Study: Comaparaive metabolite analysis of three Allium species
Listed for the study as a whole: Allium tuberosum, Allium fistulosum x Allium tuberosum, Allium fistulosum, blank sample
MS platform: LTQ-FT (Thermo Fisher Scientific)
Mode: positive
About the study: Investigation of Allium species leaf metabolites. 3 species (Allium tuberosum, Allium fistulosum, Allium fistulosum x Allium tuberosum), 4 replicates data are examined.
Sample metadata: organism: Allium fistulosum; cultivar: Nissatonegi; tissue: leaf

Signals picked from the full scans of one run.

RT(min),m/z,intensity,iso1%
48.81,1066.241,2.3e4,164
48.81,538.141,1.6e4,-
48.81,463.106,1.0e4,-
48.84,818.917,2.4e4,-
48.84,644.208,1.9e4,-
48.84,816.217,1.9e4,-
48.84,1140.623,1.7e4,-
48.84,327.272,1.4e4,-
48.84,630.183,1.3e4,-
48.84,541.274,1.1e4,-
48.87,519.148,1.3e4,-
48.87,629.207,1.2e4,-
48.90,554.168,4.5e4,-
48.90,371.102,3.5e4,-
48.90,382.030,3.2e4,-
48.90,464.125,2.2e4,-
48.90,608.394,1.8e4,-
48.93,650.442,3.1e4,-
48.93,465.122,1.8e4,-
48.93,889.216,1.8e4,-
48.93,359.751,1.5e4,-
48.93,928.270,1.4e4,-
48.96,609.313,2.1e4,-
48.96,667.191,1.4e4,-
48.96,810.340,1.3e4,-
48.96,924.251,1.2e4,-
48.96,612.158,1.1e4,-
48.96,1140.698,1.0e4,-
49.00,810.875,2.6e4,-
49.00,1013.309,1.5e4,-
49.00,612.178,1.3e4,-
49.00,704.196,1.3e4,-
49.00,642.224,1.1e4,-
49.03,376.043,6.0e4,-
49.03,811.405,3.9e4,-
49.03,280.249,2.0e4,-
49.03,866.267,1.6e4,-
49.03,938.266,1.2e4,-
49.03,373.099,1.1e4,-
49.06,308.001,4.4e4,-
49.06,609.323,1.2e4,-
49.06,641.272,1.1e4,-
49.06,1139.586,1.0e4,-
49.09,345.282,2.0e4,-
49.09,797.166,1.9e4,-
49.09,575.107,1.2e4,-
49.09,469.347,1.1e4,-
49.09,629.184,1.1e4,-
49.09,371.155,1.1e4,-
49.12,463.137,5.6e4,-
49.12,371.102,4.1e4,-
49.12,1141.665,3.8e4,-
49.12,557.173,2.0e4,-
49.12,520.146,1.7e4,-
49.12,610.245,1.3e4,-
49.12,554.195,1.2e4,-
49.12,850.236,1.1e4,-
49.12,817.214,1.1e4,-
49.15,610.296,4.1e4,-
49.15,568.183,1.7e4,-
49.15,628.217,1.4e4,-
49.15,811.374,1.1e4,-
49.21,810.374,2.7e4,56
49.21,593.214,1.1e4,-
49.24,641.573,2.6e4,-
49.24,537.159,2.4e4,-
49.27,309.998,3.6e4,-
49.27,389.113,2.0e4,-
49.27,792.247,1.6e4,-
49.30,660.425,4.1e4,36
49.30,702.473,2.9e4,-
49.30,630.203,2.5e4,-
49.30,595.156,2.0e4,-
49.30,818.918,1.8e4,-
49.30,853.250,1.3e4,-
49.30,378.023,1.2e4,-
49.30,463.108,1.1e4,-
49.33,466.128,3.0e4,-
49.33,555.167,1.6e4,-
49.33,465.122,1.4e4,-
49.33,198.185,1.1e4,-
49.33,236.178,9.8e3,-
49.33,378.018,9.5e3,-
49.36,445.121,1.6e4,-
49.36,612.178,1.2e4,-
49.40,668.178,4.6e4,-
49.40,378.029,4.1e4,-
49.40,967.300,2.2e4,-
49.40,723.146,1.5e4,-
49.40,1118.690,1.2e4,-
49.40,741.180,1.2e4,-
49.40,378.023,1.1e4,-
49.43,687.186,3.0e4,-
49.43,1124.725,2.4e4,-
49.43,629.185,2.0e4,-
49.43,701.399,1.8e4,-
49.43,271.188,1.3e4,-
49.43,670.175,1.3e4,-
49.43,1001.294,1.1e4,-
49.46,480.158,3.8e4,-
